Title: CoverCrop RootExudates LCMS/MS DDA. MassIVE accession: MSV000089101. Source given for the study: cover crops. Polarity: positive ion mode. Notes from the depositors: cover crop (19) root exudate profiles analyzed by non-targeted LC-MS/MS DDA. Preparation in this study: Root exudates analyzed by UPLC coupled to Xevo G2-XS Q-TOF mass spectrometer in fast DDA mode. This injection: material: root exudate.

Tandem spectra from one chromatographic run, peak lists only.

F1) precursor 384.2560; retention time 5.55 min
87.0444: 5
100.1136: 35
112.1137: 25
114.0919: 100
115.0985: 9
166.1234: 5
182.1575: 8
183.1559: 6
183.1663: 5
196.1698: 21
206.1195: 6
209.1676: 5
210.1536: 25
213.1986: 12
227.1865: 5
228.1615: 10
265.2295: 14
266.2140: 18
282.2462: 7
283.2447: 6
285.1607: 6
302.1769: 12
303.1626: 8
303.1805: 6
303.2087: 6
304.1657: 5
378.3170: 5
379.2922: 12

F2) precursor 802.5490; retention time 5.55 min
294.1224: 3
413.1214: 100
414.1249: 7
789.4193: 2

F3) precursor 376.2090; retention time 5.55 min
83.0601: 16
100.1096: 13
105.0338: 24
105.0388: 14
112.1104: 53
112.1207: 21
114.0892: 24
114.0958: 14
135.0999: 11
149.0262: 100
152.1097: 11
161.0952: 12
189.0530: 11
191.0698: 26
196.1769: 19
207.0662: 30
210.1508: 13
276.0907: 12
277.1650: 11
291.1812: 14
294.1788: 13
294.1928: 13
294.2067: 11
295.2036: 49
300.1786: 11
318.0951: 16
359.1858: 12
359.2507: 12

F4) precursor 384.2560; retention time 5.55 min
83.0863: 5
96.0791: 5
100.1129: 48
101.1160: 5
112.1096: 10
112.1157: 13
114.0922: 100
128.1285: 5
138.1288: 6
166.1209: 6
167.1233: 5
182.1544: 19
183.1601: 5
196.1700: 13
209.1618: 5
210.1493: 17
213.1964: 8
223.1440: 5
228.1607: 10
240.1982: 6
265.2292: 14
266.2116: 22
266.2244: 5
267.2179: 7
378.3169: 5
379.2968: 18
380.2913: 6
384.2609: 25

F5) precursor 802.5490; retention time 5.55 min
413.1209: 100
414.1226: 7
414.1431: 4

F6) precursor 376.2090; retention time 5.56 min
83.0627: 14
96.0883: 8
100.1175: 9
106.0417: 7
112.1122: 100
114.0902: 16
114.0979: 9
121.1039: 8
148.1267: 8
149.0245: 35
149.0311: 10
150.0980: 10
189.0589: 13
203.1439: 10
207.0617: 9
210.1524: 8
214.1453: 9
241.1857: 11
260.0583: 11
273.1621: 8
276.1617: 14
276.2253: 8
289.1851: 7
294.2123: 8
295.2016: 28
318.0948: 17
358.2464: 8
359.1898: 16

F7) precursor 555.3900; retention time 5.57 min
100.1180: 11
112.1156: 21
114.0924: 17
135.0824: 10
184.1666: 17
209.1696: 11
210.1527: 96
211.1563: 12
227.1794: 14
228.1607: 30
241.1908: 11
310.2487: 16
311.2348: 54
337.2158: 24
349.6772: 10
354.2781: 15
355.2271: 16
355.2408: 23
410.3375: 40
427.3672: 13
447.2686: 10
454.3220: 14
454.3511: 10
474.2084: 10
519.3938: 11
537.2758: 11
537.4057: 100
538.4076: 19

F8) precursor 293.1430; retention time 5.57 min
79.0516: 41
95.0888: 45
105.0695: 46
111.0776: 44
114.0981: 53
117.0727: 44
121.0999: 69
124.0821: 42
129.0722: 75
135.0837: 71
137.0949: 38
138.1043: 39
139.0072: 35
139.1163: 71
146.0700: 36
149.0996: 48
151.0822: 52
160.1083: 34
163.0840: 62
167.0712: 34
182.1705: 34
194.1243: 40
194.1581: 54
212.1084: 65
235.1324: 100
237.1155: 41
249.1484: 41
279.1055: 42

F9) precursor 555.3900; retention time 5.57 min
100.1145: 24
112.1110: 44
114.0906: 28
184.1701: 23
201.2164: 21
210.1457: 41
210.1572: 58
212.1771: 22
227.1731: 26
228.1631: 53
241.1965: 37
273.1725: 31
311.2367: 93
336.2327: 23
337.2142: 60
337.2263: 25
354.2739: 26
354.2848: 24
355.0962: 22
355.2244: 33
410.3366: 39
410.3554: 22
453.3465: 22
471.3505: 19
490.7772: 22
537.4047: 100
538.2806: 30
538.3944: 22

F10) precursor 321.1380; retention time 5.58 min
99.0896: 24
100.1127: 59
101.0401: 38
107.0572: 27
107.0903: 32
112.1127: 40
114.0927: 46
120.0892: 29
123.0926: 51
137.1156: 31
162.0970: 28
176.1070: 23
178.1305: 31
187.1167: 24
201.0993: 27
221.1671: 94
222.0920: 31
222.1577: 27
222.1746: 41
223.1003: 27
238.1860: 27
239.1796: 100
240.1035: 44
261.1075: 28
261.1151: 68
303.1643: 25
304.1954: 27
304.2368: 46

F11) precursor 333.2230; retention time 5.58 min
100.1135: 4
112.1125: 5
113.1107: 3
114.0908: 15
114.0968: 5
121.1018: 2
123.0913: 11
135.0849: 3
148.1205: 3
148.1298: 5
151.0872: 75
152.0876: 3
162.1237: 3
169.0972: 24
182.1602: 3
184.1677: 5
213.1919: 4
233.1653: 16
233.1765: 7
234.1484: 2
234.1651: 7
251.1086: 3
251.1762: 100
252.1696: 7
252.1880: 9
275.1242: 5
298.1529: 2
326.2881: 3

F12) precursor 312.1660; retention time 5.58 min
81.0741: 5
83.0866: 6
100.1143: 8
107.0515: 7
109.1021: 7
112.1158: 15
114.0905: 7
126.1273: 12
131.0923: 14
135.0831: 5
136.0758: 100
137.0747: 6
138.1270: 6
147.0811: 6
149.0980: 8
166.1182: 6
180.0891: 5
191.0805: 5
210.1541: 6
213.1045: 6
213.1099: 12
218.1537: 33
219.1749: 6
230.1186: 24
230.1482: 9
230.1596: 11
231.1470: 9
294.2508: 7

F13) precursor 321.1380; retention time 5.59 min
95.0928: 13
98.0673: 14
100.1119: 22
107.0495: 10
112.1135: 23
114.0895: 12
121.0698: 12
123.0875: 11
123.0936: 16
165.0930: 9
166.1249: 13
168.1413: 10
221.1012: 10
221.1587: 15
221.1684: 43
222.1521: 11
222.1696: 14
228.1053: 10
233.1230: 11
239.1741: 33
240.1079: 20
240.1297: 16
261.1124: 39
276.2375: 15
303.1554: 14
304.1910: 18
304.2302: 74
321.1349: 100

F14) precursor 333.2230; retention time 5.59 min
100.1120: 3
107.0578: 2
114.0924: 11
119.0884: 2
123.0914: 7
133.1183: 3
135.0822: 2
141.1197: 3
151.0862: 75
152.0908: 4
169.0977: 26
170.1531: 2
182.1540: 3
184.1711: 4
209.1649: 3
223.1444: 2
233.1644: 18
234.1484: 2
234.1764: 5
251.1771: 100
252.1553: 3
252.1804: 10
252.1971: 2
275.1277: 4

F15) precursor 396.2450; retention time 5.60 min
100.1168: 18
103.0750: 16
111.0551: 10
112.1120: 100
112.1180: 30
114.0930: 30
117.1410: 10
123.0847: 25
135.0797: 12
171.0667: 15
199.1438: 22
213.2006: 31
238.1472: 26
295.2141: 10
296.1833: 11
296.1978: 17
312.2366: 11
314.1711: 14
315.1347: 15
319.1776: 12
322.2600: 10
337.2049: 11
347.2184: 11
378.2631: 11
378.3034: 21
379.1694: 17
379.2119: 16
379.2629: 16

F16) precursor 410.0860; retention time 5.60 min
80.0291: 14
105.0341: 100
111.0447: 15
112.1134: 80
114.0956: 27
123.0797: 10
160.9926: 27
209.1652: 13
218.0894: 11
221.0198: 13
232.1954: 10
235.0281: 23
247.0349: 11
249.0445: 14
255.1115: 13
262.1802: 10
267.1559: 15
310.1946: 15
328.1667: 13
328.1889: 13
329.1512: 12
339.0549: 16
347.1714: 10
392.2233: 18
392.2583: 14
392.2840: 12
393.1842: 13
393.2745: 15

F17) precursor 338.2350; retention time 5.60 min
83.0841: 15
91.0564: 15
105.0703: 14
107.0843: 20
112.1138: 59
119.0860: 14
121.1039: 26
123.1158: 13
124.1103: 13
125.0854: 13
133.1026: 30
165.1331: 17
189.1028: 15
196.1355: 20
208.1720: 15
210.1470: 18
214.1420: 15
222.1874: 39
238.1710: 15
238.1972: 13
256.1346: 20
257.1324: 37
276.1071: 16
278.1585: 17
281.1826: 19
296.2351: 16
320.2602: 100
321.2616: 26

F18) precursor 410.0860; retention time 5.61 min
95.0872: 19
105.0343: 75
106.0350: 13
110.0656: 16
111.0492: 21
112.1161: 100
114.0913: 25
137.0898: 16
149.0997: 17
154.1233: 15
157.1159: 13
158.1094: 12
160.9928: 17
203.0083: 17
210.1233: 12
210.1519: 38
229.1333: 13
235.0291: 23
292.2343: 12
297.0455: 15
329.1906: 12
351.1866: 14
352.1881: 17
353.1532: 15
364.1829: 13
392.2574: 15
392.2809: 14
393.2562: 20

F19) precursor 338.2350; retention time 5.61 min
62.0628: 22
91.0554: 23
93.0707: 29
93.0770: 21
97.0719: 25
107.0842: 35
112.1107: 60
112.1178: 46
121.0999: 27
123.0809: 33
123.1220: 26
124.1142: 28
133.1025: 43
139.1171: 29
151.1124: 28
161.1389: 26
165.1288: 27
196.1360: 46
222.1926: 24
238.1825: 23
240.1933: 29
256.1427: 43
278.1510: 21
280.1676: 28
281.1713: 71
320.2589: 100
320.2756: 30
321.2590: 54

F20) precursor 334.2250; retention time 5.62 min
100.0767: 22
100.1105: 16
100.1193: 24
112.1189: 16
114.0932: 100
114.1009: 19
121.1040: 19
126.0925: 15
141.1136: 34
151.0870: 23
152.0970: 13
155.1306: 14
170.1618: 24
182.1514: 13
182.1614: 20
196.1693: 33
209.1677: 14
210.1482: 18
213.1735: 16
213.2093: 31
216.1115: 16
230.2241: 23
234.1878: 14
252.1804: 39
252.1967: 48
277.1451: 47
317.1862: 24
326.2815: 15

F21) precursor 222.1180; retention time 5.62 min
77.0380: 9
77.0422: 7
80.0488: 6
93.0582: 67
93.0670: 9
94.0664: 73
106.0665: 100
107.0704: 7
117.0713: 16
118.0673: 17
119.0703: 9
120.0743: 14
120.0815: 32
121.0896: 17
131.0880: 6
133.0857: 6
133.1051: 9
134.0984: 15
140.0704: 16
144.0819: 9
160.1192: 6
165.0754: 6
176.1437: 27
186.1384: 6
204.1420: 8
207.1025: 6
207.1098: 8
208.1157: 11

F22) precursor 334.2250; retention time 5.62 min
85.0660: 15
100.1106: 26
105.0701: 18
107.0515: 15
112.1185: 23
114.0913: 100
119.0919: 20
135.0726: 15
141.1154: 38
152.0936: 31
155.1286: 15
155.1363: 24
170.1550: 43
175.0520: 15
193.1089: 17
196.1668: 17
198.1541: 30
210.1499: 15
227.1821: 22
230.2233: 18
233.1402: 20
240.1265: 16
252.1427: 29
252.1996: 87
253.1984: 30
277.1413: 54
294.1336: 17
317.1826: 23

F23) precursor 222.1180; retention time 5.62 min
79.0571: 7
80.0482: 8
91.0582: 7
93.0571: 47
93.0729: 8
94.0661: 100
95.0867: 7
106.0641: 81
107.0691: 10
108.0816: 10
117.0676: 10
118.0672: 30
119.0706: 12
120.0826: 31
131.0878: 7
134.0960: 25
135.0778: 7
140.0714: 24
143.0851: 12
144.0880: 11
148.1104: 7
158.0989: 7
176.1419: 29
177.1495: 8
195.0955: 7
204.1406: 27
206.0961: 8
222.1188: 14

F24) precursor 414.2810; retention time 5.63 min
59.0493: 26
89.0611: 16
89.0656: 11
103.0731: 38
103.0801: 19
112.1092: 36
112.1145: 100
114.0923: 25
125.1030: 7
138.1324: 8
139.0921: 17
145.0825: 8
147.1006: 8
155.1447: 15
206.1512: 8
212.1640: 7
212.1818: 17
219.1563: 7
235.1241: 9
244.1747: 11
315.1770: 10
332.1856: 15
332.2010: 10
332.2128: 8
333.1680: 7
333.1867: 12
397.2612: 7
397.2949: 7

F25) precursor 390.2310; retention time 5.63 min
97.0456: 34
112.1119: 100
114.0942: 94
121.0444: 30
125.0944: 31
135.0846: 30
136.1249: 39
149.0253: 66
169.1344: 46
183.0578: 39
193.0839: 44
196.1804: 29
205.0834: 35
207.0651: 58
210.1525: 41
251.1821: 29
265.1118: 52
290.1806: 40
309.1743: 29
309.1884: 36
330.2255: 38
331.2011: 32
333.1600: 33
344.1730: 29
372.1939: 46
372.2520: 78
372.2845: 36
373.1929: 70

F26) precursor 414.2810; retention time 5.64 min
59.0502: 7
89.0664: 11
100.1076: 9
103.0745: 22
103.0814: 16
112.1118: 100
114.0929: 14
117.0894: 10
145.0991: 7
147.1023: 13
149.0256: 8
161.1132: 9
187.1038: 7
191.0947: 9
220.1004: 6
255.1648: 6
266.1393: 8
299.2038: 8
314.2384: 9
315.2198: 11
316.2012: 10
332.2403: 9
333.1546: 7
333.2209: 13
343.2899: 8
352.2291: 7
371.1882: 7
374.2223: 8

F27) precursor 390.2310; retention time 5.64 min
100.1144: 27
112.1101: 39
112.1187: 40
113.1148: 18
114.0933: 69
121.0356: 18
125.0687: 20
207.0659: 31
210.1533: 18
233.1177: 26
262.1827: 17
300.1892: 25
308.1887: 21
308.2289: 23
309.1241: 25
322.2562: 21
330.1938: 20
331.1604: 20
333.1692: 33
349.1638: 25
349.1897: 18
357.2982: 19
372.1980: 20
372.2557: 18
373.1703: 19
373.1909: 25
373.2080: 25
390.2310: 100

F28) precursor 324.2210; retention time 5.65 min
83.0846: 2
112.1121: 100
113.1155: 5
123.0818: 22
124.0860: 2
137.0959: 11
195.1411: 6
306.2381: 2

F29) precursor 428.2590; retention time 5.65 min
87.0436: 100
87.0501: 87
89.0619: 21
101.0580: 34
101.0645: 33
103.0629: 22
112.1150: 88
114.0902: 32
117.0543: 31
135.0812: 28
151.1203: 20
199.1881: 25
249.1816: 25
256.1477: 28
267.1578: 29
290.2243: 29
294.1771: 33
303.1040: 28
309.0985: 51
330.1570: 22
332.1880: 26
346.1625: 47
346.1826: 30
346.2031: 38
355.2435: 22
410.1575: 21
410.2518: 24
410.3297: 21

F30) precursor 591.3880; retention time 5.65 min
112.1134: 51
114.0927: 35
145.0646: 37
196.1799: 39
202.1493: 47
210.1515: 39
280.1848: 43
323.1806: 34
330.3043: 67
337.2178: 34
368.6943: 89
386.7122: 34
398.7026: 44
409.3303: 37
416.2539: 42
419.1980: 36
459.2530: 37
462.8035: 41
481.3192: 32
528.2606: 42
545.3842: 65
556.3959: 59
563.3734: 39
564.3804: 37
573.3173: 55
574.3340: 100
574.3637: 50
575.2867: 42

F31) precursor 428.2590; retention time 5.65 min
87.0439: 67
87.0501: 20
98.0720: 15
101.0613: 28
103.0768: 14
104.1125: 14
112.1143: 46
113.0618: 12
114.0943: 25
116.0835: 24
117.0593: 22
211.1407: 15
216.1353: 13
217.1717: 14
222.1608: 14
267.1526: 40
267.1630: 18
271.2178: 16
278.2216: 14
309.1010: 13
328.1952: 39
332.1894: 20
346.1130: 15
346.1618: 29
347.2238: 25
410.2820: 14
410.2976: 14
428.2600: 100

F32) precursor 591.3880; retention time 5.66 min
112.1110: 100
113.1292: 37
114.0976: 41
145.0612: 65
205.1422: 36
220.1367: 63
228.1842: 37
234.1214: 36
259.1831: 38
266.2156: 39
274.1149: 42
280.1058: 44
390.7510: 45
393.2604: 36
415.7332: 37
432.2067: 40
454.3504: 38
458.2427: 73
459.1306: 36
461.2809: 39
512.6877: 37
546.3972: 50
547.2646: 37
562.3892: 38
568.2922: 48
568.7866: 77
574.3006: 45
574.3239: 93

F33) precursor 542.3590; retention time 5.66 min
112.1122: 8
114.0910: 52
209.1671: 12
210.1497: 80
211.1521: 8
227.1752: 13
228.1613: 34
242.1357: 12
266.2086: 33
266.2206: 25
267.2169: 9
283.2419: 19
284.2232: 46
284.2429: 10
301.2514: 43
340.2573: 11
341.2415: 25
341.2549: 30
342.2452: 10
358.2751: 12
392.2908: 10
393.2784: 55
394.2794: 11
397.3063: 46
411.2877: 100
412.2902: 18
524.3680: 44
525.3828: 10

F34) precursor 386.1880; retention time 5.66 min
112.1105: 7
243.1263: 8
249.1553: 4
261.1326: 100
262.1323: 6
305.1467: 6
305.1834: 5

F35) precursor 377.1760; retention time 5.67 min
100.1120: 45
112.1117: 100
112.1238: 39
114.0929: 86
123.0767: 33
123.0842: 31
135.0878: 35
161.0903: 25
166.1243: 39
172.1651: 27
177.0955: 26
178.0890: 27
182.1539: 25
188.1483: 30
196.1723: 26
210.1488: 39
260.2268: 59
265.2317: 35
266.2125: 21
278.1712: 39
295.2012: 24
296.1352: 33
296.1596: 33
296.2244: 24
319.1914: 25
359.1892: 25
360.1922: 36
360.2678: 26

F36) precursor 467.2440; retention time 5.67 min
112.1124: 45
112.1184: 22
113.1180: 10
114.0885: 14
114.1013: 13
121.0455: 13
139.0519: 100
140.0604: 13
196.1754: 11
210.1472: 14
211.1390: 14
237.0733: 15
245.1931: 14
268.2285: 10
275.2110: 12
310.1046: 12
341.2535: 15
368.2587: 10
379.2128: 14
385.1797: 13
386.1687: 13
395.7511: 13
409.2185: 12
449.2368: 11
449.2672: 54
449.3045: 19
450.2667: 12
450.3149: 13

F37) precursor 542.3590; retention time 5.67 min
100.1113: 9
112.1147: 8
114.0930: 74
115.0961: 7
166.1209: 9
209.1664: 19
210.1494: 70
211.1529: 8
227.1738: 8
228.1638: 41
242.1395: 20
266.2126: 59
267.2121: 7
283.2389: 21
284.2269: 56
301.2498: 26
340.2639: 14
341.2434: 26
358.2679: 11
392.3003: 7
393.2760: 71
397.3064: 28
410.2973: 6
411.2845: 100
412.2899: 19
524.3737: 48
525.3007: 6
525.3747: 10

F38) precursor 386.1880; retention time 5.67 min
69.0700: 6
107.0859: 5
112.1150: 9
122.1132: 6
135.0794: 6
139.0766: 6
181.0742: 4
213.0761: 5
214.1570: 5
261.1318: 100
262.1373: 8
304.1576: 5
304.1923: 14
305.1880: 5
305.2274: 7
369.2201: 6

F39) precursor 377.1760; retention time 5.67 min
100.0746: 32
100.1131: 44
112.1134: 100
114.0891: 71
114.0967: 24
123.0863: 38
178.0853: 36
193.0880: 28
221.1279: 28
232.1702: 33
233.1287: 30
260.1706: 24
260.2255: 35
265.2296: 35
266.2105: 25
278.1699: 42
289.1568: 41
289.1719: 26
295.2156: 27
296.1418: 30
296.1799: 75
315.1918: 32
319.1213: 31
319.1585: 50
331.2874: 30
359.2770: 46
360.1952: 46
360.2872: 27

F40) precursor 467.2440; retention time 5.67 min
83.0849: 12
100.1126: 19
112.1104: 54
112.1184: 33
114.0967: 19
135.0790: 11
139.0508: 100
153.0930: 11
154.1306: 12
193.0500: 13
193.1193: 17
193.1330: 20
211.1417: 15
215.1537: 11
225.0970: 11
237.0857: 24
307.1566: 12
333.1939: 12
340.2626: 13
372.2038: 12
376.7312: 11
409.2185: 13
449.2592: 11
449.2799: 20
449.3007: 11
450.2425: 11
450.2624: 15
467.2387: 61

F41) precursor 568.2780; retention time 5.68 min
97.0706: 40
112.1096: 55
112.1155: 39
114.0956: 100
114.1014: 58
128.0724: 47
182.1583: 56
184.0729: 42
245.0964: 94
268.2025: 43
290.1402: 52
301.2075: 44
305.1519: 39
316.1253: 54
323.2295: 45
337.7639: 51
341.9253: 41
397.2954: 48
397.3177: 73
437.2350: 44
438.3138: 52
441.3375: 41
477.7901: 44
491.2699: 39
510.2159: 40
550.3823: 41
551.3662: 41
551.4391: 71

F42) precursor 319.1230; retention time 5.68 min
83.0900: 19
95.0526: 28
100.1102: 26
105.0768: 20
109.0742: 19
112.1165: 47
114.0907: 50
119.0815: 20
119.0885: 21
135.0810: 19
179.1261: 23
180.1131: 17
182.1540: 17
192.1000: 17
219.1518: 43
220.1511: 19
231.1378: 100
236.1656: 18
237.1662: 39
237.2052: 28
238.1222: 17
238.1820: 31
257.1509: 41
261.1095: 49
262.1126: 37
273.1370: 27
273.1485: 85
301.1480: 25

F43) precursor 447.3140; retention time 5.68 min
100.1143: 36
112.1137: 53
114.0885: 31
114.0947: 17
135.0869: 13
175.1117: 13
178.1231: 15
196.1719: 29
209.1744: 13
210.1488: 20
213.2050: 17
220.1835: 17
227.1766: 17
228.1696: 14
245.0995: 14
273.1982: 13
322.2232: 15
322.2511: 20
324.7640: 14
325.1821: 16
326.3005: 15
347.1688: 52
361.1860: 83
387.2316: 13
429.2867: 16
430.2448: 100
430.2962: 32
431.2551: 15

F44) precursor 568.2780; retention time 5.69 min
112.1113: 31
166.0559: 37
172.1470: 42
207.0662: 47
227.1745: 29
245.0952: 56
266.2152: 28
297.1393: 33
305.0800: 29
325.2473: 31
339.1976: 59
351.2286: 34
354.2784: 34
374.3019: 28
387.1798: 35
390.1476: 27
404.1788: 33
487.2836: 29
510.3989: 56
538.2937: 41
539.2889: 34
550.1969: 31
550.2751: 29
550.2925: 32
551.2879: 100
551.3025: 36
551.3801: 40
553.8090: 28

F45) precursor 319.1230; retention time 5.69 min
83.0839: 9
107.0491: 8
114.0933: 20
119.0857: 12
120.0810: 15
149.0916: 7
152.1106: 12
161.1043: 8
173.1404: 7
177.0924: 12
178.1252: 14
193.1748: 10
219.1501: 29
231.1366: 77
232.1420: 12
237.1587: 36
237.1728: 21
238.1201: 7
238.1629: 12
257.1516: 19
261.1110: 34
273.1492: 100
274.1502: 10
275.1129: 8
284.2076: 8
301.1406: 13
302.1516: 11
302.2132: 15

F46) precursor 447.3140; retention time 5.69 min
100.1105: 22
101.0610: 22
112.1100: 25
112.1162: 72
114.0937: 87
130.0915: 18
184.1712: 21
210.1468: 29
210.1578: 19
211.1502: 34
220.1790: 29
276.2177: 17
333.2643: 24
333.2786: 21
347.1685: 27
348.1899: 35
349.1933: 18
361.1847: 100
362.1817: 19
362.2043: 22
375.7984: 15
389.2182: 24
390.2534: 15
429.3221: 17
430.1917: 21
430.2356: 23
430.3010: 27
447.3149: 71

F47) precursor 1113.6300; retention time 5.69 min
586.1397: 80
614.3753: 74
645.2375: 76
646.2857: 72
668.0138: 100
715.3409: 60
793.0450: 76
810.2755: 62
841.3754: 56
897.9656: 98
936.4689: 92
937.9872: 68
984.0499: 58
1058.2975: 76
1067.5377: 68
1070.4613: 82
1078.3105: 68

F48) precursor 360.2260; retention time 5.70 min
96.0860: 4
112.1125: 100
112.1194: 28
113.1143: 5
114.0913: 6
123.0826: 6
144.0829: 3
147.1144: 3
161.1350: 3
165.0356: 3
173.1313: 3
180.1384: 3
187.1435: 10
187.1519: 12
201.1307: 6
231.1355: 4
232.1415: 5
234.1512: 3
237.1796: 3
249.1486: 4
275.1836: 5
279.1619: 4
279.1737: 5
303.1336: 4
319.1554: 8
325.3052: 3
343.2424: 5
343.2659: 5

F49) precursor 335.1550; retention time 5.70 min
83.0848: 14
97.0752: 14
100.1114: 41
107.0838: 14
112.1115: 19
114.0955: 51
117.0709: 12
123.0810: 100
126.0936: 12
177.0950: 12
180.1426: 15
191.1019: 21
191.1137: 15
192.1049: 15
195.0871: 34
196.1708: 25
210.1532: 12
213.1965: 28
230.2202: 15
236.1025: 16
247.1699: 12
254.1523: 20
277.1357: 16
277.1498: 19
280.1593: 15
317.1743: 28
318.1998: 15
335.1528: 63

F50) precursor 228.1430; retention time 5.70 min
145.1070: 2
146.0982: 2
157.0897: 5
171.1056: 7
172.1140: 5
184.1111: 6
185.1195: 6
186.1322: 3
198.1284: 15
199.1354: 100
200.1414: 17
212.1387: 2
212.1497: 8
213.1496: 3
214.0865: 3

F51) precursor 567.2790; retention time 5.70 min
112.1093: 52
112.1171: 58
115.0767: 35
126.1317: 40
182.1623: 64
184.1737: 52
197.1148: 33
225.1621: 87
236.1638: 36
245.0803: 32
246.1127: 32
268.7354: 61
279.1793: 33
297.2668: 39
323.9459: 40
366.1296: 41
373.2392: 48
393.1647: 44
485.2523: 36
486.2272: 37
486.2733: 32
507.2838: 34
538.8058: 32
549.3110: 33
549.4053: 35
550.3257: 49
550.3625: 100
550.3931: 33
